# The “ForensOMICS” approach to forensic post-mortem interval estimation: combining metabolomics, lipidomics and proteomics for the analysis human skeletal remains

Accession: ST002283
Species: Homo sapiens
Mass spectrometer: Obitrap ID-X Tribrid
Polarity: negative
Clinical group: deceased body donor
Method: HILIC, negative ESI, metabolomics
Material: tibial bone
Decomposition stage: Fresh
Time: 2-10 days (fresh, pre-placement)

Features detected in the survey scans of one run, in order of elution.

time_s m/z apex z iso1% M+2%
117 618.360 5.7e4 - - -
117 510.233 5.4e4 1 32 -
117 665.389 4.3e4 - - -
117 389.075 3.5e4 1 37 -
117 493.068 3.4e4 - - -
117 427.172 2.9e4 - - -
118 455.266 8.3e4 1 22 -
118 375.023 4.7e4 1 40 -
118 357.012 3.5e4 - - -
118 387.285 1.2e5 1 34 -
118 507.271 4.2e4 - - -
118 448.254 3.0e4 - - -
118 638.491 2.9e4 - - -
118 687.371 2.9e4 - - -
118 441.188 2.9e4 - - -
119 582.339 8.4e4 - - -
119 373.201 6.9e4 - - -
119 421.234 4.9e4 1 30 59
119 638.334 4.6e4 1 45 -
119 679.404 4.1e4 - - -
119 699.073 3.7e4 - - -
119 429.323 3.6e4 - - -
119 743.512 3.5e4 - - -
119 709.527 3.4e4 1 51 -
119 743.457 3.3e4 - - -
119 587.344 2.9e4 - - -
119 452.276 1.3e5 1 33 -
119 553.329 1.2e5 1 48 -
119 611.147 9.0e4 1 31 -
119 456.342 8.3e4 - - -
119 499.292 6.6e4 1 33 -
119 679.134 6.6e4 - - -
119 497.026 6.0e4 1 42 -
119 507.029 5.9e4 1 48 37
119 747.122 5.5e4 - - -
119 543.318 3.9e4 - - -
119 815.109 3.9e4 - - -
119 504.276 3.8e4 - - -
119 733.553 3.6e4 1 43 -
119 424.176 3.6e4 - - -
119 537.143 3.3e4 - - -
120 367.229 1.5e5 1 20 -
120 521.081 1.5e5 1 40 24
120 637.488 8.9e4 - - -
120 785.558 7.0e4 1 65 26
120 586.097 7.0e4 - - -
120 417.209 5.9e4 1 32 -
120 524.249 5.8e4 1 48 -
120 421.028 5.6e4 - - -
120 751.573 5.1e4 1 54 -
120 405.240 4.9e4 - - -
120 355.188 4.4e4 - - -
120 765.586 4.0e4 - - -
120 539.091 3.9e4 - - -
120 459.147 3.8e4 - - -
120 602.087 3.7e4 - - -
121 585.096 1.1e5 - - -
121 605.130 3.8e4 - - -
121 604.351 3.3e4 - - -
121 485.067 2.9e4 - - -
121 397.156 2.9e4 - - -
121 469.156 3.7e4 - - -
121 653.084 3.7e4 - - -
121 575.068 3.5e4 - - -
121 749.481 3.2e4 - - -
122 509.099 5.9e4 - - -
122 587.096 5.8e4 - - -
122 388.251 5.0e4 1 38 -
122 355.284 3.2e4 - - -
122 499.070 3.0e4 - - -
122 478.292 1.1e5 1 34 -
122 510.983 6.5e4 - - -
122 651.501 6.1e4 - - -
122 875.225 3.8e4 - - -
122 909.209 3.7e4 - - -
122 465.054 3.6e4 - - -
123 425.256 1.5e5 1 21 -
123 353.214 1.2e5 - - -
123 381.245 9.9e4 1 31 -
123 413.252 6.8e4 - - -
123 445.083 5.9e4 1 30 33
123 480.272 4.3e4 - - -
123 463.093 3.2e4 - - -
123 889.240 3.1e4 - - -
123 606.978 3.1e4 - - -
123 603.008 3.0e4 - - -
123 526.089 2.9e4 - - -
124 597.302 9.3e4 1 35 -
124 728.986 9.0e4 1 34 -
124 604.981 8.6e4 - - -
124 469.282 8.6e4 1 20 -
124 524.998 8.1e4 - - -
124 581.047 4.2e4 1 59 -
124 658.331 3.6e4 1 55 -
124 654.020 3.3e4 - - -
124 877.595 2.9e4 - - -
124 723.466 3.7e4 1 52 -
125 682.997 8.7e4 - - -
125 475.287 8.4e4 - - -
125 529.373 8.4e4 - - -
